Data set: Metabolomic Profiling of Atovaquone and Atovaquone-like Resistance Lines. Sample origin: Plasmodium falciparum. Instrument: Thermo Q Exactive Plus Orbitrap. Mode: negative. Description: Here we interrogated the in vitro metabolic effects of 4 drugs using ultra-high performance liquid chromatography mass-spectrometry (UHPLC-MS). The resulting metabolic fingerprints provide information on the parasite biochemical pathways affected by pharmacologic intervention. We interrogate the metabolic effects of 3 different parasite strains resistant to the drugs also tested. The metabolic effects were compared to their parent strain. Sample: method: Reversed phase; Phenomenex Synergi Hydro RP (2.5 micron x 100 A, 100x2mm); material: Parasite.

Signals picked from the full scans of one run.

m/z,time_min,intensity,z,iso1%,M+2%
481.401,21.05,3.8e5,1,31,4
325.185,21.07,3.4e5,1,19,5
815.514,21.08,3.3e5,1,62,18
415.354,21.10,4.8e5,1,22,-
461.153,21.11,1.1e6,1,28,14
437.108,21.11,6.4e5,1,18,45
401.131,21.11,4.4e5,1,16,13
400.307,21.13,1.6e6,1,25,3
272.223,21.15,9.5e5,1,17,-
443.386,21.16,3.2e5,1,28,-
371.292,21.18,4.5e5,1,21,-
413.375,21.28,2.9e6,1,26,3
475.393,21.28,5.4e5,1,26,8
519.399,21.31,5.4e5,1,26,4
526.459,21.38,1.0e6,1,33,5
455.386,21.38,3.5e5,1,29,-
531.455,21.38,3.4e5,1,29,15
415.318,21.38,3.4e5,1,24,-
391.275,21.38,3.3e5,1,24,30
469.438,21.39,2.9e6,1,31,5
575.462,21.39,8.7e5,1,28,5
574.466,21.39,4.1e5,-,-,-
653.302,21.45,5.2e5,1,40,7
533.415,21.46,2.1e6,1,25,4
532.418,21.46,9.2e5,-,-,-
427.391,21.48,1.1e7,1,28,4
489.408,21.48,1.5e6,1,27,10
284.223,21.48,7.3e5,1,17,-
254.249,21.48,6.4e5,-,-,-
877.770,21.48,5.3e5,1,57,14
509.393,21.48,4.5e5,1,28,4
855.789,21.48,4.2e5,1,53,15
488.412,21.48,3.6e5,-,-,-
759.666,21.48,3.5e5,1,52,12
413.375,21.59,4.4e6,1,27,4
519.400,21.59,8.9e5,1,26,4
475.393,21.59,6.0e5,1,26,10
518.403,21.59,4.4e5,-,-,-
483.381,21.60,3.5e5,1,30,5
469.402,21.71,4.3e5,1,28,5
